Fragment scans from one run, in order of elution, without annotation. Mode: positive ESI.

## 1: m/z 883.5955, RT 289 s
879.6398	2
880.6459	1
883.5952	100

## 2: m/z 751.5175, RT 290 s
748.5664	1
751.5178	100

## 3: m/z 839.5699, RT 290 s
835.6187	1
836.6236	1
839.5704	100

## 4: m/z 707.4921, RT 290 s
704.5415	1
707.4919	100

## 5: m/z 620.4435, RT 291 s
477.9882	2
540.0071	4
558.0157	2
620.4427	100

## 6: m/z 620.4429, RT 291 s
540.0047	3
620.4424	100

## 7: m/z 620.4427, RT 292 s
540.0038	3
620.4429	100

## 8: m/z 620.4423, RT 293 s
540.0070	4
620.4426	100

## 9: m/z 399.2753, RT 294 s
399.2757	52
399.3080	100

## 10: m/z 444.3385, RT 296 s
179.0650	2
259.0364	2
315.0961	5
333.1059	2
371.1636	2
389.1693	7
390.1718	2
444.3384	100

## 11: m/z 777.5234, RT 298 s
355.2818	91
356.2857	23
445.2336	100
446.2380	24
447.2403	6

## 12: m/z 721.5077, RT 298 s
133.0997	1
227.1269	1
300.6815	1
311.2614	1
355.2803	1
379.7929	1
389.2475	1
421.1703	1
424.2572	1
445.2448	2
453.0968	1
579.3832	1
701.4719	1
717.5717	1
718.4666	1
718.5528	1
719.4692	3
721.5063	100

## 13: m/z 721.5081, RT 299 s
133.0813	1
177.0508	1
178.1151	1
193.0863	1
248.1515	1
388.2937	1
397.2784	1
521.2963	1
523.2842	1
575.3478	1
577.5170	1
702.4420	1
707.5229	1
718.4282	1
718.5681	1
719.4633	2
719.5031	1
721.5060	100

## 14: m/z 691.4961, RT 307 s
166.0928	3
185.1307	4
193.1147	3
267.1559	3
337.1063	16
338.2213	3
349.2067	3
435.1999	3
448.2812	3
451.2777	11
452.2788	4
521.3513	3
688.4337	7
688.4687	5
688.9393	4
689.3829	8
689.4598	9
691.4920	100

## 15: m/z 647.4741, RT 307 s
83.0800	3
97.0952	3
153.0041	3
181.1207	3
207.0403	3
259.1304	3
301.1815	3
337.0356	3
337.1053	76
478.2958	3
495.3093	3
584.3195	3
617.3997	3
632.4653	3
644.4244	5
645.4089	13
645.9127	5
647.4678	100

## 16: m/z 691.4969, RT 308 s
231.1276	2
261.1025	3
267.1673	2
337.1097	3
337.1355	2
338.1115	6
365.1325	4
451.2634	5
452.2769	3
453.3190	2
474.3195	3
561.5355	2
687.4339	3
688.4652	4
689.4155	7
689.4714	11
689.9262	3
691.4944	100

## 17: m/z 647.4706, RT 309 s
123.0792	2
124.0746	2
241.0987	2
330.2227	2
337.1066	32
338.1075	7
339.1092	2
365.7078	2
377.2751	2
395.3603	2
456.3579	2
627.4847	1
628.4543	2
643.6194	2
644.4291	2
645.3971	4
645.4402	6
647.4665	100

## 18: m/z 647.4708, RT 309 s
160.1189	1
169.1204	1
247.1673	1
297.1674	1
333.1611	2
337.1054	38
338.1075	5
339.0940	1
339.3035	3
349.2100	1
459.3759	2
643.4443	2
644.0156	3
644.4127	2
644.4391	2
645.3954	6
645.4543	6
647.4723	100

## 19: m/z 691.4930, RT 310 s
133.0849	3
143.1045	2
156.1122	2
172.0900	2
235.1401	2
268.1298	2
337.1028	2
338.1099	2
393.2756	2
505.3248	2
510.4169	9
511.4165	3
518.0850	2
550.3342	2
688.4003	3
688.4572	11
689.4567	6
691.4968	100

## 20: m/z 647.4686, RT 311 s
195.0962	3
221.1152	2
321.2411	2
337.1047	60
338.1052	3
373.2332	2
437.2744	2
439.3488	2
644.4160	2
645.4352	7
647.4727	100

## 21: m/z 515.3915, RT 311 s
163.0532	1
237.1504	1
243.1885	1
251.1237	1
263.1843	1
303.2343	1
311.1537	1
386.7039	1
397.2648	3
398.2847	1
437.3079	2
445.3491	1
457.3306	2
498.3559	2
512.3740	1
512.8796	2
513.3597	14
515.3893	100

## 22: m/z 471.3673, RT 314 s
83.0795	2
176.9990	1
213.0038	1
213.1079	1
249.1807	2
263.2364	3
265.1601	2
340.2072	2
353.3329	1
437.3434	3
438.3449	1
438.3639	2
453.3331	3
455.3511	11
456.3572	2
468.2747	2
469.3415	2
471.3658	100

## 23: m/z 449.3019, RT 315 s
163.1452	4
167.0708	6
175.1071	4
207.1387	4
239.1532	6
240.1511	4
341.3234	4
369.3023	43
370.2967	6
393.3497	4
411.3533	6
413.3648	5
429.3947	6
433.3389	6
446.3883	5
447.2560	5
447.3099	12
449.3022	100

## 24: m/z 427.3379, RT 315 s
147.0886	3
149.0959	2
188.1289	8
191.1807	2
201.1653	2
203.1476	3
205.1946	3
217.1465	2
266.2069	3
271.2005	3
381.3156	3
393.3656	3
394.3758	2
407.3348	2
409.3501	3
411.3641	16
425.3221	3
427.3387	100

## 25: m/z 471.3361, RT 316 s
133.1109	1
188.1259	16
189.1316	5
207.1422	2
211.1118	2
233.1537	2
248.1890	2
369.3147	1
411.3267	9
412.3229	2
413.3211	3
428.3325	2
437.3387	2
453.3450	2
468.3684	5
469.3102	4
469.3381	6
471.3323	100

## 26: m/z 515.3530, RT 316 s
233.1467	2
259.1262	2
261.2499	2
371.2681	2
373.2468	2
395.2449	2
397.2672	11
398.2719	2
429.2910	2
439.2849	2
455.3117	3
457.3636	2
498.3501	2
512.1476	2
512.3716	2
512.8821	4
513.3561	13
515.3600	100

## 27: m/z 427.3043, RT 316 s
170.1152	3
188.1262	41
197.0917	1
206.1085	1
206.1388	9
217.2046	1
300.2960	1
301.1336	2
389.3427	2
393.3497	2
409.3488	3
410.3488	1
411.3589	3
425.1522	1
427.3030	100

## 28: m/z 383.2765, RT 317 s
145.0972	2
167.0614	2
173.0532	2
184.9812	2
224.0688	2
261.2220	2
294.2009	2
303.2311	2
320.1562	2
329.0232	2
335.1837	2
338.2053	2
353.1740	1
355.1787	3
381.1161	3
381.2279	2
381.3355	5
383.2789	100

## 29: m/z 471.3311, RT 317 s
102.0532	2
134.0787	2
151.0012	3
154.0946	3
161.0947	3
188.1262	14
195.1302	3
206.1382	5
235.1659	4
257.2484	2
313.2715	2
339.2537	2
391.3398	8
407.3340	3
438.3451	3
468.3745	6
469.3359	11
471.3319	100

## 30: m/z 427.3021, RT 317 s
188.1264	9
206.1430	4
384.0281	3
411.3250	3
425.2879	100
427.3069	67

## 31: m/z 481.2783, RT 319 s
85.0969	5
89.0548	4
123.0749	4
177.1104	8
179.1155	4
189.0875	5
221.1151	6
247.1307	4
309.1002	5
425.3451	9
426.3430	6
443.3531	27
444.3574	9
462.3684	7
478.3062	4
478.3543	5
479.3578	14
481.2787	100

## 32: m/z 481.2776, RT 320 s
133.0790	9
135.1159	9
165.0919	9
207.0975	66
245.1520	10
268.1373	9
283.1814	8
303.1935	9
337.2434	14
423.2064	19
443.3586	37
461.3887	8
462.3571	11
466.3896	8
478.3460	11
479.2664	70
479.3517	42
481.2747	100

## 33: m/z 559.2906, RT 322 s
175.0712	4
175.1248	4
193.1189	6
195.1447	4
225.1099	4
261.1485	4
262.9842	3
321.2646	5
399.2997	3
418.3023	4
439.3499	4
461.4207	4
478.8447	4
510.4002	5
556.4092	5
557.3328	9
557.3832	11
559.2902	100

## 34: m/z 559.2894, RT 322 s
97.0687	4
108.0789	5
175.1330	7
206.1399	5
267.2112	6
279.1490	4
339.2670	4
359.2133	4
436.2699	4
440.3430	4
441.3934	5
446.6603	5
479.4049	9
539.4013	5
556.4131	4
557.3590	10
557.4084	7
559.2880	100

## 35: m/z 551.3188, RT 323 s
133.0836	1
147.0450	1
173.0762	2
193.1188	1
253.1135	1
298.3405	1
305.0605	1
451.2667	1
452.2823	1
475.9908	1
477.2365	2
478.2473	1
495.2517	1
548.3574	2
549.2624	1
549.3112	6
549.3845	7
551.3199	100

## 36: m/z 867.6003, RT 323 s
111.0157	4
167.1811	4
321.1794	4
339.1055	4
551.3164	36
552.3327	11
553.3552	4
554.2670	3
559.2996	4
616.2915	5
760.4521	4
812.0811	3
850.4872	3
863.6010	13
864.6166	9
865.5549	5
865.6155	9
867.5978	100

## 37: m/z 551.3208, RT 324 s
177.0877	1
177.1200	1
181.0862	2
237.0890	1
251.1785	1
261.1129	1
287.1501	1
329.1805	1
421.1895	1
437.2461	1
449.2550	1
494.0040	1
544.3297	1
548.3627	2
549.2282	2
549.3054	9
549.3735	5
551.3224	100

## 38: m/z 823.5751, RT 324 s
133.0773	3
337.1077	3
338.1106	3
365.1392	3
455.3204	2
471.1791	2
505.3038	3
507.3005	3
510.3522	3
548.3459	3
795.5112	3
819.3363	3
819.5304	5
819.5844	8
820.5720	7
821.5452	6
821.5688	6
823.5736	100

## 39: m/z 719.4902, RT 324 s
181.0572	6
217.1146	8
230.0894	8
235.1458	7
248.1667	7
253.1483	6
337.1066	7
365.1311	6
405.2816	7
419.2345	6
480.2529	7
715.4633	8
716.4638	14
716.9482	8
717.0019	8
717.4820	42
717.6077	10
719.4919	100

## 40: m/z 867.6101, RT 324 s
297.2118	14
314.2801	11
341.1908	10
464.3511	13
521.3151	11
523.3541	11
551.3163	100
559.2889	11
829.5654	10
863.6302	22
864.0341	15
864.5206	14
864.5760	17
864.6412	12
865.4599	13
865.5454	30
865.6047	13
867.5973	60

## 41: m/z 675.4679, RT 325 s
213.0788	6
216.9769	6
220.1422	7
225.1130	7
314.2965	7
337.1091	35
338.1085	8
365.1363	63
365.2536	6
366.1340	12
394.3694	6
441.3751	6
613.2961	6
671.4707	10
672.4485	10
672.9416	7
673.4496	25
675.4622	100

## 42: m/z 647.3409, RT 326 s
165.1263	2
221.1115	3
235.2310	2
270.1853	2
271.1873	2
291.1952	2
321.1674	2
333.1733	2
337.1062	40
338.1063	5
345.2124	1
517.2605	2
563.4210	2
589.3851	1
629.4528	2
645.4252	6
645.4666	3
647.3411	100

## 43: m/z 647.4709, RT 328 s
166.1271	1
233.1722	1
239.2500	1
247.1231	1
319.2216	1
337.1045	25
338.1105	2
527.3962	1
599.4417	1
644.4271	1
644.4547	1
645.3398	1
645.4283	2
645.4716	1
645.6887	1
647.4709	100

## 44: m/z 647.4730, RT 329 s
191.1770	5
217.1048	6
227.1631	4
249.1908	5
277.1047	5
337.1038	100
338.1083	16
348.2022	5
375.2367	4
527.3912	7
567.4630	4
644.4476	7
644.4808	9
644.5268	4
645.3602	6
645.4205	6
645.4659	6
647.4677	86

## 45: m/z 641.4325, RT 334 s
177.1362	6
186.1141	8
207.1495	6
273.2221	6
311.2964	9
317.6762	7
325.2017	14
337.1049	18
338.1050	7
393.2438	6
498.3701	8
638.3627	6
638.4755	8
638.5314	6
639.3939	8
639.4512	22
639.8791	8
641.4349	100

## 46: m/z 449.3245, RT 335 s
87.0509	3
150.1333	5
153.9382	3
205.0834	3
215.0632	3
261.1465	5
272.2779	3
301.2816	3
327.2869	5
371.0557	3
381.3546	3
393.3525	5
401.3579	4
415.3323	3
428.3630	4
429.3709	5
447.3427	6
449.3240	100

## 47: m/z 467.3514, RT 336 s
136.0902	10
187.1487	19
194.1226	12
203.1678	11
329.2734	10
331.2482	9
335.2772	22
366.1931	9
383.3713	10
391.3126	9
435.3072	10
446.3751	11
447.3600	9
449.3340	14
453.2852	9
464.2809	13
465.3366	58
467.3543	100

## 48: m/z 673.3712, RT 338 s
251.1907	6
291.1266	7
329.2075	6
337.0945	9
349.1998	6
365.1355	12
382.1126	6
409.3425	9
419.0656	5
427.3419	6
449.1722	6
525.1815	7
638.5059	7
669.6960	7
670.4562	100
670.9597	63
671.4561	74
673.3660	80

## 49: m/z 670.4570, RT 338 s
149.0552	9
247.1087	8
248.1591	8
365.1363	10
407.2117	8
617.2803	11
649.0689	9
666.9868	9
667.3699	23
667.4481	33
667.4928	31
667.7839	46
668.1233	16
668.2213	10
668.4137	10
668.4549	19
668.7916	13
670.4561	100

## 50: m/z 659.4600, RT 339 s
81.0253	24
99.0758	18
117.0849	60
175.1389	31
186.1245	57
215.1427	34
273.1963	28
351.2273	17
429.2876	20
429.7697	19
436.2676	17
505.3306	19
621.4137	22
656.4897	30
656.7483	24
657.4363	36
657.4924	100
659.4641	32

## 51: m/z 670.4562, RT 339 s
85.0600	5
97.0251	7
117.0888	7
243.1246	6
365.1387	9
392.3056	5
399.0614	5
399.1984	5
407.1755	5
610.4612	6
621.4160	5
660.9187	5
663.6564	5
667.4517	31
667.7853	18
668.1175	20
668.4832	21
670.4525	100

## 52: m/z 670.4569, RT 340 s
117.0913	3
171.0147	4
186.1216	3
209.1138	3
337.1070	5
429.0831	3
440.3548	3
506.4436	3
512.4340	4
589.8214	3
613.3378	3
667.4509	16
667.7887	13
667.8926	6
668.1252	16
668.4651	5
668.7905	6
670.4551	100

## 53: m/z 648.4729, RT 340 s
99.0752	3
101.0890	6
108.0826	9
115.0684	5
117.0882	18
137.1054	8
166.1256	7
175.1294	13
195.1472	4
204.1495	12
233.1738	14
291.2194	5
337.1044	100
338.1089	13
425.3048	3
645.4202	4
645.4647	5
646.4376	3

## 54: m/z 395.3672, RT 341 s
105.0656	10
109.0997	9
117.0641	10
133.0944	12
147.1140	17
157.0974	19
159.1195	16
161.1271	9
173.1301	9
175.1436	9
207.2077	16
213.1671	16
215.1771	10
227.1747	11
241.1966	17
269.2281	14
273.2598	9
395.3703	100

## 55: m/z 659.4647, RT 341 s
87.0391	24
99.0747	17
115.0710	18
117.0867	50
157.0990	31
175.1281	54
186.1216	100
215.1436	37
233.1720	30
273.1881	38
331.2158	19
447.2997	31
448.2883	19
563.3796	37
621.4092	19
657.4239	18
657.4827	50
659.4576	24

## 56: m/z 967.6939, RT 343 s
137.1077	2
233.1744	5
283.1474	2
289.8055	2
311.1370	2
337.1003	2
349.2637	2
415.2155	2
418.2967	2
481.2789	2
495.3477	2
505.3437	2
505.3897	2
507.3646	2
963.6387	2
964.5946	2
965.5906	3
967.6888	100

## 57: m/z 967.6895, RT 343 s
117.0855	1
175.1433	2
196.1533	1
291.2198	2
319.1934	1
387.2836	1
459.3192	1
487.2408	1
507.3051	1
560.6222	1
603.4556	1
658.3552	1
814.6672	1
963.6214	3
963.7205	1
964.6665	3
965.5691	2
967.6913	100

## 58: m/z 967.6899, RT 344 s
115.1078	2
166.1268	2
271.2151	2
329.2334	2
329.7445	2
337.0902	2
436.4086	2
459.3276	2
468.3390	2
531.3843	2
599.4478	2
959.4106	2
963.6274	2
963.7448	2
964.6802	3
965.6287	3
965.6910	3
967.6866	100

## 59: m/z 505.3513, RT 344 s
115.1065	4
122.0666	4
202.1471	4
203.1737	3
305.2044	4
319.2766	4
321.2362	5
338.1127	5
361.2346	3
407.3112	3
411.3595	5
446.1957	4
479.3954	4
485.4469	4
502.8485	6
503.3651	16
503.7845	4
505.3503	100

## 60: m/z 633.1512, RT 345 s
87.0370	6
166.1253	5
175.1339	5
224.0643	6
285.0150	6
287.0117	4
357.0682	6
358.0632	6
371.1077	7
372.0868	4
373.0981	14
431.0992	6
447.1160	4
629.4601	9
630.4495	6
630.4841	5
631.4182	13
633.1513	100

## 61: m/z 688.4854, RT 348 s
81.0262	34
115.0689	30
117.0889	72
175.1287	39
186.1219	100
215.1439	64
233.1713	49
244.1640	23
291.2149	29
389.2507	47
390.2491	24
505.3422	27
563.3741	23
621.4166	31
679.4596	22
685.4656	25
686.4514	86
686.9444	48

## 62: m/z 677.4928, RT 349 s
108.0831	9
117.0881	8
137.1021	15
157.1192	14
166.1245	13
175.1318	32
176.1356	6
195.1484	5
204.1564	9
233.1706	13
262.1892	5
291.2141	9
337.1051	68
338.1106	14
349.2591	5
365.1367	100
366.1412	20
675.4814	11

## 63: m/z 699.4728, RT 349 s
117.0848	2
123.0739	3
228.0752	2
331.2018	2
337.1115	5
385.1719	2
415.3494	2
525.4817	2
535.3629	2
573.3652	2
689.5409	2
695.5345	2
696.4019	2
696.5608	2
697.4191	2
697.4606	3
697.9305	2
699.4758	100

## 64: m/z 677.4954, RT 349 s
108.0799	5
115.0747	5
117.0880	9
137.1020	8
157.1188	4
166.1284	8
175.1323	11
224.1703	4
233.1740	10
262.1947	8
291.2101	5
337.1068	44
338.1090	11
365.1356	100
366.1441	23
675.4299	4
675.4935	6
677.4904	9

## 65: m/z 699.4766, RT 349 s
117.0832	3
195.1399	4
205.1506	3
337.1069	5
340.9633	3
391.1858	3
410.7955	3
457.3412	3
517.3585	3
559.3544	3
582.3737	3
670.5303	3
676.2976	3
691.0706	3
696.4493	3
697.4659	5
697.5441	5
699.4779	100

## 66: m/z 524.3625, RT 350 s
125.0914	7
126.0623	5
139.0779	6
158.1109	5
167.1022	6
189.1712	6
215.1738	5
259.2083	5
277.2225	9
295.2426	4
341.3025	6
401.1670	5
441.2804	6
505.3921	4
521.3906	12
522.3817	6
522.6020	45
524.3584	100

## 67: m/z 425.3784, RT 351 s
121.0983	18
133.0997	14
135.1086	12
173.1298	10
177.1668	10
189.1628	35
191.1769	16
201.1602	10
203.1774	32
205.1892	34
217.1991	18
221.1883	12
245.2244	24
271.2419	15
407.3698	46
408.3760	13
423.2388	11
425.3816	100

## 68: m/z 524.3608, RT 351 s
103.0719	3
109.0865	2
149.0083	2
163.1443	2
185.1359	3
201.1249	3
270.1431	3
272.1959	2
338.1260	3
365.1349	2
365.7506	2
504.1712	2
507.4007	2
521.3806	4
522.3827	3
522.5976	26
522.7029	2
524.3639	100

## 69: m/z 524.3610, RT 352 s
82.9382	3
93.0658	2
115.1085	3
149.0586	6
339.2912	3
429.2930	2
444.2638	2
457.2620	2
483.3525	2
493.4589	2
495.8407	3
521.1985	3
521.3489	3
521.3902	3
522.3862	7
522.4314	3
522.5947	19
524.3623	100

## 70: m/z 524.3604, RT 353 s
112.0789	4
113.0565	3
113.0852	4
172.9909	5
185.1302	6
186.1266	4
211.1975	4
221.1483	7
279.1206	4
331.2324	5
437.3295	4
443.3185	5
481.2930	4
506.5156	6
521.2703	4
521.4056	7
522.6025	57
524.3599	100

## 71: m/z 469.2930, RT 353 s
96.0185	3
109.0931	5
135.1122	4
142.9949	4
193.1243	3
197.1202	4
211.1301	4
214.0822	3
241.2151	3
261.1367	4
311.1139	4
320.1769	4
365.3105	4
402.2041	5
450.2035	5
467.3525	15
467.5000	4
469.2926	100

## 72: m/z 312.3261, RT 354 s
115.9608	3
125.0910	3
129.0695	3
130.0516	3
133.9726	2
142.9985	2
149.0596	10
149.1290	2
173.9634	3
177.0886	3
178.9632	4
214.2170	4
220.1134	2
234.1802	2
243.0479	3
277.2076	3
293.2062	3
312.3278	100

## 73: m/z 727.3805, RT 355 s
108.0827	5
117.0888	5
175.1310	6
233.1749	3
337.1054	100
338.1090	23
339.1069	4
679.4595	4
724.4639	7
724.9732	5
725.4644	3
725.5318	4

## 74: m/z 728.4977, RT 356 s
108.0792	2
117.0877	6
166.1246	3
175.1351	6
186.1198	3
233.1774	2
244.1680	4
302.2070	3
337.1039	30
338.1042	7
415.3607	3
447.2971	3
505.3322	3
563.3769	3
724.9969	3
725.4719	6
726.0212	5
728.4955	100

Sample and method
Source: Homo sapiens
MS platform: maXis
Clinical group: healthy
Material: skin
Data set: DrugMetabolism
Repository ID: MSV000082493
